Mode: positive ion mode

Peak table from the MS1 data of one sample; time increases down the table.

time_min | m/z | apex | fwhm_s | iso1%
6.34 | 539.812 | 2.6e3 | 2 | -
6.34 | 570.803 | 2.6e3 | 2 | -
6.34 | 337.271 | 2.5e3 | 3 | -
6.35 | 560.310 | 1.1e4 | 2 | -
6.35 | 522.766 | 5.8e3 | 2 | -
6.35 | 485.260 | 5.7e3 | 3 | -
6.35 | 541.328 | 5.2e3 | 3 | 59
6.35 | 321.210 | 4.1e3 | 3 | -
6.35 | 570.353 | 3.7e3 | 3 | -
6.35 | 258.130 | 3.1e3 | 12 | -
6.35 | 322.631 | 1.3e4 | 3 | 33
6.35 | 272.666 | 1.2e4 | 3 | 37
6.35 | 623.298 | 7.4e3 | 3 | -
6.35 | 366.336 | 6.6e3 | 3 | 28
6.35 | 504.344 | 6.0e3 | 3 | 25
6.35 | 314.643 | 5.1e3 | 3 | -
6.35 | 273.166 | 5.0e3 | 4 | 45
6.35 | 331.129 | 2.6e3 | 3 | -
6.36 | 532.618 | 1.4e4 | 3 | -
6.36 | 365.135 | 9.5e3 | 4 | 23
6.36 | 553.311 | 8.8e3 | 4 | 28
6.36 | 590.331 | 3.4e3 | 3 | 37
6.36 | 233.190 | 2.5e3 | 5 | -
6.36 | 515.358 | 2.0e4 | 2 | -
6.36 | 516.380 | 7.7e3 | 3 | 24
6.37 | 488.583 | 7.0e3 | 2 | -
6.37 | 437.205 | 5.9e3 | 2 | -
6.37 | 472.359 | 1.1e4 | 3 | 27
6.37 | 509.286 | 8.7e3 | 4 | -
6.38 | 271.154 | 9.4e3 | 4 | 19
6.38 | 465.259 | 7.7e3 | 3 | 24
6.38 | 239.966 | 7.2e3 | 7 | -
6.38 | 437.200 | 6.0e3 | 4 | -
6.38 | 449.502 | 3.1e3 | 2 | -
6.38 | 255.144 | 2.6e3 | 3 | -
6.38 | 573.300 | 2.5e3 | 3 | -
6.38 | 428.329 | 9.2e3 | 3 | -
6.38 | 356.279 | 5.3e3 | 4 | 28
6.38 | 510.354 | 5.2e3 | 3 | 23
6.38 | 315.180 | 4.5e3 | 4 | -
6.38 | 377.208 | 3.6e3 | 4 | -
6.38 | 125.087 | 2.8e3 | 3 | -
6.38 | 121.064 | 2.7e3 | 4 | -
6.39 | 317.208 | 1.5e4 | 3 | 17
6.39 | 405.462 | 8.0e3 | 2 | -
6.39 | 384.287 | 4.8e3 | 5 | -
6.39 | 273.914 | 2.7e3 | 7 | -
6.39 | 217.104 | 3.8e3 | 2 | -
6.39 | 227.127 | 2.8e3 | 6 | -
6.40 | 570.342 | 3.0e3 | 3 | -
6.40 | 424.338 | 2.5e3 | 8 | -
6.40 | 530.323 | 5.2e3 | 3 | 29
6.40 | 435.308 | 5.1e3 | 4 | 62
6.40 | 231.907 | 3.4e3 | 6 | -
6.40 | 389.304 | 2.9e3 | 3 | -
6.40 | 484.292 | 2.8e3 | 3 | -
6.40 | 327.250 | 2.6e3 | 5 | -
6.41 | 400.812 | 7.5e3 | 2 | -
6.41 | 341.267 | 4.7e3 | 3 | 25
6.41 | 229.142 | 2.8e3 | 3 | -
6.41 | 470.214 | 2.7e3 | 2 | -
6.42 | 118.122 | 1.4e4 | 3 | -
6.42 | 363.248 | 7.5e3 | 5 | -
6.42 | 430.276 | 7.3e3 | 3 | 25
6.42 | 82.015 | 2.8e3 | 8 | -
6.42 | 408.292 | 1.7e4 | 3 | 27
6.42 | 270.316 | 3.4e3 | 4 | 29
6.43 | 572.370 | 7.8e3 | 3 | -
6.43 | 504.305 | 6.6e3 | 2 | -
6.43 | 316.230 | 4.6e3 | 3 | -
6.44 | 258.130 | 3.4e3 | 4 | -
6.44 | 594.352 | 3.1e3 | 3 | -
6.44 | 536.228 | 1.2e4 | 3 | 32
6.44 | 301.609 | 9.2e3 | 3 | 33
6.44 | 278.604 | 8.4e3 | 3 | -
6.44 | 586.242 | 7.0e3 | 3 | -
6.44 | 268.633 | 6.8e3 | 4 | -
6.44 | 581.251 | 6.5e3 | 3 | 21
6.44 | 564.260 | 6.0e3 | 3 | -
6.44 | 587.161 | 4.1e3 | 3 | 28
6.44 | 648.217 | 4.0e3 | 3 | 38
6.44 | 568.336 | 3.8e3 | 2 | -
6.44 | 780.550 | 3.8e3 | 3 | 48
6.44 | 287.609 | 3.6e3 | 3 | -
6.44 | 548.281 | 3.6e3 | 3 | -
6.44 | 603.230 | 3.3e3 | 3 | -
6.44 | 293.617 | 2.9e3 | 3 | 50
6.44 | 310.600 | 2.6e3 | 2 | -
6.45 | 480.817 | 2.1e4 | 2 | 25
6.45 | 997.555 | 2.1e4 | 2 | 46
6.45 | 459.246 | 1.8e4 | 3 | -
6.45 | 498.230 | 1.7e4 | 3 | -
6.45 | 251.642 | 1.6e4 | 3 | 36
6.45 | 308.294 | 1.3e4 | 3 | 21
6.45 | 457.204 | 1.3e4 | 2 | -
6.45 | 725.556 | 8.8e3 | 6 | 33
6.45 | 518.756 | 7.7e3 | 2 | -
6.45 | 959.607 | 6.8e3 | 2 | 50
6.45 | 268.636 | 6.2e3 | 4 | -
6.45 | 491.293 | 5.8e3 | 1 | 53
6.45 | 510.269 | 5.1e3 | 2 | 77
6.45 | 502.517 | 3.3e3 | 2 | -
6.45 | 516.240 | 2.8e3 | 3 | 37
6.45 | 527.240 | 2.5e3 | 2 | -
6.45 | 265.253 | 2.8e3 | 4 | -
6.45 | 867.549 | 2.6e3 | 3 | 46
6.45 | 982.582 | 2.5e3 | 2 | 46
6.46 | 239.633 | 1.3e4 | 2 | -
6.46 | 470.384 | 1.2e4 | 3 | -
6.46 | 539.278 | 7.9e3 | 3 | 60
6.46 | 435.216 | 6.2e3 | 2 | 24
6.46 | 419.252 | 4.8e3 | 3 | -
6.46 | 531.292 | 4.0e3 | 3 | 53
6.46 | 778.930 | 3.2e3 | 2 | 81
6.46 | 397.272 | 3.0e3 | 3 | -
6.46 | 512.316 | 8.5e3 | 3 | 64
6.46 | 612.320 | 5.2e3 | 5 | 36
6.46 | 644.262 | 5.1e3 | 4 | -
6.46 | 368.352 | 3.7e3 | 4 | -
6.46 | 508.753 | 3.0e3 | 4 | -
6.46 | 791.969 | 2.7e3 | 2 | 69
6.47 | 528.363 | 1.6e4 | 3 | 20
6.47 | 544.757 | 1.6e4 | 3 | -
6.47 | 955.544 | 1.4e4 | 3 | 48
6.47 | 497.249 | 8.7e3 | 3 | 46
6.47 | 273.667 | 5.9e3 | 3 | -
6.47 | 475.413 | 4.6e3 | 3 | -
6.47 | 331.129 | 4.0e3 | 3 | -
6.47 | 757.924 | 3.9e3 | 2 | 53
6.47 | 917.595 | 3.6e3 | 2 | 42
6.47 | 623.298 | 1.3e4 | 4 | 24
6.47 | 625.455 | 9.0e3 | 1 | 28
6.47 | 590.331 | 8.7e3 | 4 | 32
6.47 | 552.318 | 5.8e3 | 3 | 62
6.47 | 533.842 | 5.3e3 | 3 | -
6.47 | 802.003 | 4.3e3 | 2 | 87
6.47 | 645.283 | 3.8e3 | 4 | 40
6.47 | 552.819 | 3.3e3 | 3 | 66
6.47 | 373.872 | 3.2e3 | 3 | 66
6.47 | 524.157 | 3.0e3 | 1 | -
6.47 | 501.304 | 3.0e3 | 2 | -
6.47 | 805.001 | 2.9e3 | 2 | 99
6.47 | 981.605 | 2.7e3 | 2 | 69
6.47 | 578.274 | 2.5e3 | 3 | -
6.48 | 322.630 | 2.1e4 | 4 | 32
6.48 | 438.787 | 2.1e4 | 2 | -
6.48 | 997.584 | 1.6e4 | 2 | 47
6.48 | 289.658 | 1.2e4 | 3 | 34
6.48 | 491.310 | 1.1e4 | 3 | 57
6.48 | 420.286 | 1.1e4 | 4 | -
6.48 | 184.073 | 8.7e3 | 3 | -
6.48 | 314.642 | 7.6e3 | 5 | 40
6.48 | 518.774 | 6.5e3 | 3 | 23
6.48 | 177.957 | 6.1e3 | 5 | -
6.48 | 508.286 | 5.7e3 | 3 | -
6.48 | 364.261 | 5.5e3 | 4 | -
6.48 | 282.652 | 5.2e3 | 3 | -
6.48 | 267.286 | 5.0e3 | 3 | -
6.48 | 230.638 | 3.9e3 | 3 | -
6.48 | 331.124 | 3.9e3 | 6 | -
6.48 | 736.914 | 3.9e3 | 2 | 75
6.48 | 770.962 | 3.9e3 | 2 | 81
6.48 | 271.650 | 3.7e3 | 3 | -
6.48 | 550.317 | 3.5e3 | 2 | 38
6.48 | 477.775 | 3.3e3 | 3 | -
6.48 | 875.585 | 2.9e3 | 2 | -
6.48 | 288.138 | 2.7e3 | 2 | -
6.48 | 788.621 | 2.5e3 | 8 | -
6.48 | 456.219 | 1.6e4 | 4 | -
6.48 | 482.586 | 1.6e4 | 2 | -
6.48 | 521.328 | 1.3e4 | 2 | 40
6.48 | 417.236 | 1.2e4 | 3 | 21
6.48 | 474.227 | 1.1e4 | 4 | -
6.48 | 913.531 | 9.7e3 | 3 | 39
6.48 | 439.802 | 7.2e3 | 2 | -
6.48 | 257.601 | 6.7e3 | 4 | -
6.48 | 510.286 | 6.3e3 | 2 | 58
6.48 | 494.218 | 6.1e3 | 2 | 37
6.48 | 251.149 | 5.5e3 | 3 | -
6.48 | 331.621 | 4.4e3 | 4 | -
6.48 | 717.941 | 4.2e3 | 3 | 78
6.48 | 290.639 | 4.2e3 | 4 | -
6.48 | 451.212 | 3.4e3 | 4 | -
6.48 | 395.254 | 2.8e3 | 4 | -
6.49 | 506.276 | 1.0e4 | 4 | 43
6.49 | 247.630 | 5.0e3 | 3 | -
6.49 | 445.268 | 4.1e3 | 1 | -
6.49 | 628.289 | 3.6e3 | 5 | -
6.49 | 105.109 | 3.6e3 | 10 | -
6.49 | 539.241 | 5.9e3 | 3 | -
6.49 | 544.232 | 3.9e3 | 4 | -
6.49 | 621.278 | 3.5e3 | 3 | -
6.50 | 503.328 | 9.5e3 | 2 | -
6.50 | 566.313 | 7.2e3 | 4 | -
6.50 | 480.566 | 5.9e3 | 2 | -
6.50 | 302.632 | 3.2e3 | 4 | -
6.50 | 301.621 | 2.9e3 | 3 | -
6.50 | 372.347 | 2.6e3 | 4 | -
6.50 | 530.322 | 8.0e3 | 3 | -
6.50 | 564.300 | 6.4e3 | 3 | 26
6.51 | 284.296 | 1.6e4 | 4 | -
6.51 | 321.213 | 1.2e4 | 1 | -
6.51 | 101.950 | 7.2e3 | 2 | -
6.51 | 280.097 | 6.9e3 | 2 | -
6.51 | 151.035 | 5.9e3 | 11 | -
6.52 | 476.372 | 1.0e4 | 3 | 30
6.52 | 389.265 | 7.9e3 | 3 | -
6.52 | 548.373 | 9.7e3 | 3 | 29
6.52 | 594.352 | 9.3e3 | 3 | 33
6.52 | 570.354 | 3.5e3 | 3 | -
6.52 | 258.130 | 3.2e3 | 20 | -
6.53 | 518.256 | 1.2e4 | 3 | 21
6.53 | 625.391 | 6.0e3 | 32 | -
6.53 | 305.662 | 5.9e3 | 3 | 31
6.53 | 468.308 | 4.2e3 | 4 | -
6.53 | 445.336 | 4.1e3 | 22 | -
6.53 | 546.278 | 4.5e3 | 4 | -
6.53 | 363.319 | 4.0e3 | 3 | -
6.53 | 421.234 | 2.9e3 | 7 | -
6.54 | 300.991 | 6.6e3 | 4 | 17
6.54 | 274.653 | 6.1e3 | 3 | 32
6.55 | 289.658 | 2.9e3 | 2 | -
6.55 | 574.313 | 2.8e3 | 3 | 24
6.55 | 282.903 | 3.7e3 | 3 | -
6.55 | 259.153 | 2.9e3 | 3 | -
6.56 | 489.280 | 1.1e4 | 2 | 26
6.56 | 399.177 | 7.3e3 | 3 | -
6.56 | 301.140 | 6.2e3 | 4 | -
6.56 | 411.094 | 9.1e3 | 3 | 32
6.56 | 508.302 | 3.8e3 | 2 | -
6.56 | 367.285 | 3.1e3 | 6 | -
6.56 | 229.139 | 3.0e3 | 8 | -
6.56 | 231.907 | 3.0e3 | 7 | -
6.57 | 255.945 | 9.4e3 | 13 | -
6.57 | 272.933 | 4.8e3 | 6 | -
6.57 | 143.996 | 1.5e4 | 32 | -
6.57 | 125.083 | 3.2e3 | 17 | -
6.58 | 414.357 | 1.9e4 | 4 | -
6.58 | 184.002 | 6.7e3 | 31 | -
6.58 | 282.907 | 3.4e3 | 7 | -
6.58 | 82.015 | 2.7e3 | 24 | -
6.59 | 125.086 | 3.4e3 | 5 | -
6.59 | 229.142 | 3.4e3 | 3 | -
6.60 | 252.643 | 4.7e3 | 3 | 28
6.60 | 461.232 | 3.4e3 | 4 | -
6.61 | 252.640 | 4.6e3 | 3 | 29
6.61 | 504.275 | 3.0e3 | 2 | -
6.61 | 824.537 | 2.9e3 | 4 | -
6.61 | 428.335 | 2.7e3 | 16 | -
6.62 | 443.251 | 5.5e3 | 5 | -
6.62 | 528.307 | 3.6e3 | 2 | -
6.62 | 342.336 | 3.0e3 | 3 | -
6.62 | 507.327 | 5.4e3 | 2 | -
6.62 | 243.644 | 4.8e3 | 4 | 42
6.62 | 270.605 | 4.6e3 | 5 | -
6.62 | 565.253 | 3.8e3 | 4 | 30
6.62 | 441.209 | 3.7e3 | 4 | 26
6.62 | 474.355 | 3.2e3 | 3 | -
6.62 | 632.217 | 2.6e3 | 3 | -
6.63 | 482.235 | 7.0e3 | 4 | -
6.63 | 292.300 | 6.8e3 | 4 | 20
6.63 | 272.659 | 3.8e3 | 3 | 52
6.63 | 788.619 | 3.0e3 | 4 | -
6.63 | 252.136 | 7.8e3 | 4 | -
6.63 | 592.328 | 5.4e3 | 3 | 28
6.63 | 326.378 | 5.3e3 | 3 | 26
6.63 | 483.287 | 3.5e3 | 4 | -
6.63 | 310.312 | 2.6e3 | 3 | -
6.64 | 780.515 | 5.7e3 | 3 | 38
6.64 | 315.641 | 3.1e3 | 4 | 32
6.64 | 525.309 | 2.9e3 | 3 | 50
6.64 | 293.662 | 2.2e4 | 3 | 28
6.65 | 632.323 | 4.8e3 | 3 | 37
6.65 | 285.674 | 2.6e3 | 3 | 42
6.66 | 490.287 | 5.0e3 | 3 | 27
6.66 | 440.411 | 5.0e3 | 3 | 31
6.66 | 253.633 | 3.7e3 | 3 | 34
6.67 | 217.104 | 4.9e3 | 9 | -
6.67 | 737.483 | 2.7e3 | 4 | -
6.67 | 736.481 | 7.6e3 | 3 | 35
6.68 | 272.933 | 5.3e3 | 22 | -
6.68 | 232.927 | 4.9e3 | 31 | -
6.68 | 297.240 | 3.5e3 | 5 | -
6.68 | 341.265 | 3.1e3 | 5 | -
6.68 | 274.656 | 1.5e4 | 2 | 26
6.68 | 239.966 | 6.6e3 | 10 | -
6.68 | 594.306 | 5.2e3 | 3 | 27
6.68 | 283.657 | 2.8e3 | 3 | -
6.70 | 692.458 | 7.4e3 | 3 | 35
6.70 | 507.326 | 3.4e3 | 3 | -
6.70 | 368.352 | 1.9e4 | 3 | -
6.70 | 282.903 | 3.7e3 | 13 | -
6.70 | 722.504 | 3.2e3 | 5 | 43
6.70 | 371.765 | 3.1e3 | 15 | -
6.70 | 421.270 | 2.7e3 | 12 | -
6.71 | 349.295 | 1.9e4 | 3 | -
6.71 | 350.325 | 1.2e4 | 3 | 21
6.71 | 151.096 | 5.6e3 | 2 | -
6.71 | 394.350 | 3.6e3 | 3 | 28
6.71 | 389.221 | 2.9e3 | 3 | -
6.72 | 343.224 | 6.1e3 | 3 | 27
6.72 | 366.320 | 2.6e3 | 2 | -
6.73 | 251.632 | 1.1e4 | 5 | -
6.73 | 474.292 | 3.7e3 | 5 | -
6.73 | 229.142 | 3.2e3 | 6 | -
6.73 | 231.907 | 3.2e3 | 15 | -
6.73 | 413.272 | 3.0e3 | 11 | -
6.73 | 228.233 | 9.3e3 | 3 | -
6.73 | 678.477 | 4.4e3 | 5 | 37
6.73 | 478.327 | 4.0e3 | 12 | -
6.73 | 245.635 | 3.6e3 | 3 | -
6.74 | 255.942 | 8.9e3 | 6 | -
6.74 | 440.371 | 8.2e3 | 3 | 32
6.74 | 648.432 | 6.3e3 | 4 | 34
6.74 | 506.359 | 5.5e3 | 4 | -
6.74 | 358.274 | 4.2e3 | 3 | -
6.75 | 634.451 | 5.5e3 | 5 | 37
6.75 | 478.388 | 5.9e3 | 2 | -
6.75 | 360.361 | 3.8e3 | 3 | -
6.76 | 255.945 | 8.7e3 | 8 | -
6.77 | 218.151 | 2.9e3 | 26 | -
6.77 | 604.404 | 5.4e3 | 4 | 34
6.77 | 273.914 | 3.7e3 | 21 | -
6.78 | 590.425 | 7.0e3 | 4 | 33
6.78 | 494.322 | 1.8e4 | 5 | 19
6.78 | 609.342 | 2.9e3 | 6 | -
6.79 | 261.130 | 3.8e3 | 17 | -
6.79 | 229.139 | 3.7e3 | 4 | -
6.79 | 82.017 | 2.6e3 | 3 | -
6.79 | 546.399 | 6.9e3 | 5 | 29
6.79 | 677.340 | 5.0e3 | 3 | 36
6.80 | 287.662 | 5.5e3 | 4 | 27
6.80 | 558.352 | 4.7e3 | 5 | -
6.80 | 512.309 | 3.4e3 | 3 | -
6.80 | 264.640 | 2.6e3 | 3 | -
6.80 | 394.269 | 8.4e3 | 3 | 25
6.80 | 534.391 | 7.5e3 | 3 | 26
6.80 | 372.280 | 2.9e3 | 3 | 22
6.80 | 354.284 | 2.8e3 | 29 | -
6.81 | 282.907 | 4.2e3 | 7 | -
6.81 | 507.327 | 3.8e3 | 4 | -
6.81 | 226.157 | 3.1e3 | 2 | -
6.81 | 502.374 | 5.0e3 | 4 | 23
6.81 | 560.379 | 4.4e3 | 4 | -
6.82 | 644.378 | 3.5e3 | 5 | 27
6.83 | 463.301 | 4.7e3 | 4 | -
6.83 | 413.271 | 3.7e3 | 9 | -
6.83 | 419.277 | 6.5e3 | 4 | -
6.83 | 229.142 | 3.9e3 | 19 | -
6.83 | 458.345 | 2.9e3 | 5 | -
6.84 | 375.249 | 6.4e3 | 5 | 20
6.84 | 454.325 | 9.4e3 | 3 | 20
6.85 | 474.294 | 9.9e3 | 3 | 24
6.85 | 245.635 | 6.3e3 | 4 | -
6.85 | 447.215 | 2.9e3 | 3 | 23
6.86 | 516.354 | 3.7e3 | 5 | -
6.86 | 497.386 | 2.5e3 | 3 | -
6.87 | 496.376 | 1.1e4 | 3 | -
6.87 | 472.400 | 5.7e3 | 3 | 29
6.87 | 574.387 | 4.7e3 | 3 | 32
6.87 | 346.269 | 4.6e3 | 3 | -
6.87 | 324.290 | 4.3e3 | 3 | 23
6.87 | 267.665 | 2.7e3 | 2 | -
6.88 | 520.276 | 3.0e3 | 4 | -
6.88 | 360.361 | 1.1e4 | 3 | 21
6.88 | 260.638 | 4.8e3 | 3 | -
6.89 | 504.306 | 7.2e3 | 3 | -
6.89 | 330.247 | 3.1e3 | 4 | -
6.89 | 82.015 | 2.6e3 | 6 | -
6.90 | 428.856 | 2.2e4 | 2 | -
6.90 | 429.860 | 1.3e4 | 2 | -
6.90 | 391.283 | 1.2e4 | 3 | 27
6.90 | 466.328 | 6.8e3 | 3 | 23
6.90 | 512.324 | 3.8e3 | 3 | -
6.90 | 281.662 | 1.4e4 | 3 | 29
6.90 | 608.324 | 5.5e3 | 3 | -
6.91 | 490.329 | 3.6e3 | 4 | 27
6.91 | 323.638 | 2.6e3 | 3 | -
6.94 | 705.578 | 3.5e3 | 2 | -
6.95 | 476.370 | 1.2e4 | 3 | 26
6.95 | 255.945 | 7.5e3 | 6 | -
6.95 | 398.761 | 2.5e3 | 56 | -
6.95 | 454.607 | 6.7e3 | 2 | -
6.95 | 627.533 | 4.7e3 | 32 | 44
6.95 | 417.296 | 2.7e3 | 3 | -
6.96 | 125.086 | 4.8e3 | 17 | -
6.96 | 479.329 | 3.1e3 | 5 | -
6.96 | 124.958 | 2.8e3 | 21 | -
6.96 | 225.911 | 5.4e3 | 31 | 16
6.96 | 282.903 | 3.5e3 | 11 | -
6.97 | 372.272 | 2.9e3 | 26 | -
6.97 | 478.328 | 1.4e4 | 5 | -
6.97 | 309.204 | 8.8e3 | 3 | 16
6.98 | 494.317 | 4.2e3 | 24 | -
6.98 | 574.387 | 4.0e3 | 3 | 31
6.98 | 312.364 | 5.7e3 | 4 | 22
6.98 | 115.963 | 5.5e3 | 65 | -
6.98 | 297.239 | 4.1e3 | 5 | -
6.98 | 337.104 | 3.4e3 | 33 | -
6.99 | 427.302 | 3.2e3 | 10 | -
